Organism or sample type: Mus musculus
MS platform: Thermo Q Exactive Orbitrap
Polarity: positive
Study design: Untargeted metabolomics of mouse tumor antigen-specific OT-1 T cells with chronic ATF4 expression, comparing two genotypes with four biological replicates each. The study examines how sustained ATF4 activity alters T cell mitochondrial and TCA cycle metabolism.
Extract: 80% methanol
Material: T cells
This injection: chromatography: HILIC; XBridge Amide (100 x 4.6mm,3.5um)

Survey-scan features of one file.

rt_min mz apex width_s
6.21 155.1542 4.8e4 12
6.21 484.1852 4.1e4 12
6.21 253.1907 4.0e4 19
6.21 213.1131 3.5e4 87
6.21 163.0864 3.5e4 34
6.21 206.1385 3.3e4 20
6.21 204.1592 2.4e4 21
6.21 244.1188 2.4e4 65
6.21 134.0710 2.2e4 77
6.21 177.1384 2.2e4 7
6.21 224.0877 2.0e4 32
6.24 171.1567 1.2e5 10
6.24 253.2272 9.1e4 9
6.24 199.0010 5.2e4 10
6.24 132.1160 4.5e4 29
6.24 134.1174 4.0e4 55
6.24 465.3843 4.0e4 7
6.24 300.1799 2.7e4 20
6.24 201.1595 2.3e4 27
6.24 184.1330 2.1e4 15
6.24 208.0748 2.1e4 32
6.24 191.0814 2.0e4 12
6.24 200.1392 1.9e4 19
6.24 176.1433 1.9e4 14
6.27 154.1224 1.2e5 24
6.27 200.1754 1.2e5 9
6.27 227.1750 4.0e4 10
6.27 111.0916 2.9e4 43
6.27 136.1120 2.6e4 17
6.27 466.3736 2.6e4 7
6.27 171.1734 2.3e4 15
6.27 218.1384 2.0e4 36
6.27 212.1642 1.9e4 12
6.29 178.1224 1.7e5 22
6.29 261.1958 1.6e5 7
6.29 172.1462 1.6e5 12
6.29 174.1485 1.4e5 9
6.29 404.2062 1.0e5 7
6.29 260.1854 6.9e4 33
6.29 164.1280 4.5e4 26
6.29 132.0609 3.3e4 107
6.29 60.0639 3.2e4 63
6.29 274.2010 3.0e4 53
6.29 269.1071 2.8e4 72
6.29 168.0914 2.4e4 41
6.32 132.0969 3.3e5 44
6.32 357.3109 1.5e5 10
6.32 158.1538 1.1e5 15
6.32 241.2270 7.0e4 9
6.32 115.1230 6.4e4 14
6.32 171.1584 6.1e4 17
6.35 348.3057 2.5e5 7
6.35 104.0528 2.2e4 39
6.38 269.2220 8.9e4 24
6.38 153.1384 7.6e4 14
6.38 140.1433 3.9e4 9
6.41 194.0095 5.1e4 55
6.41 175.1227 5.1e4 15
6.41 83.0625 4.5e4 15
6.41 103.1229 4.1e4 82
6.41 185.1646 3.7e4 9
6.41 350.3030 3.3e4 10
6.41 143.1176 2.6e4 90
6.41 75.0998 2.4e4 124
6.44 142.1589 3.0e5 10
6.44 173.0838 4.3e4 9
6.44 183.1491 3.3e4 56
6.44 113.1073 2.6e4 65
6.44 180.1017 2.4e4 68
6.44 110.0964 2.3e4 12
6.44 126.0913 2.2e4 99
6.49 211.9840 4.2e4 55
6.49 200.1280 4.1e4 61
6.49 416.3480 3.9e4 7
6.49 393.8190 3.7e4 9
6.49 304.2478 2.6e4 9
6.49 255.2066 2.6e4 21
6.52 150.1276 1.9e5 14
6.52 635.5236 1.5e5 7
6.52 151.0711 5.1e4 17
6.52 137.0458 3.3e4 92
6.52 160.1160 3.2e4 43
6.52 118.0920 2.8e4 29
6.52 252.1310 2.4e4 51
6.52 184.1331 2.2e4 14
6.55 231.1700 1.8e5 106
6.55 223.1439 2.5e4 22
6.55 200.0074 2.0e4 31
6.58 139.1229 2.3e5 10
6.58 735.9920 9.2e4 50
6.58 241.2035 8.8e4 7
6.58 196.0067 4.6e4 55
6.58 197.9727 3.5e4 44
6.58 146.1174 3.2e4 15
6.58 215.1753 2.5e4 24
6.58 159.0997 2.3e4 24
6.61 376.2586 1.5e5 26
6.61 207.1127 1.1e5 36
6.61 132.1195 5.9e4 33
6.61 115.0696 3.1e4 14
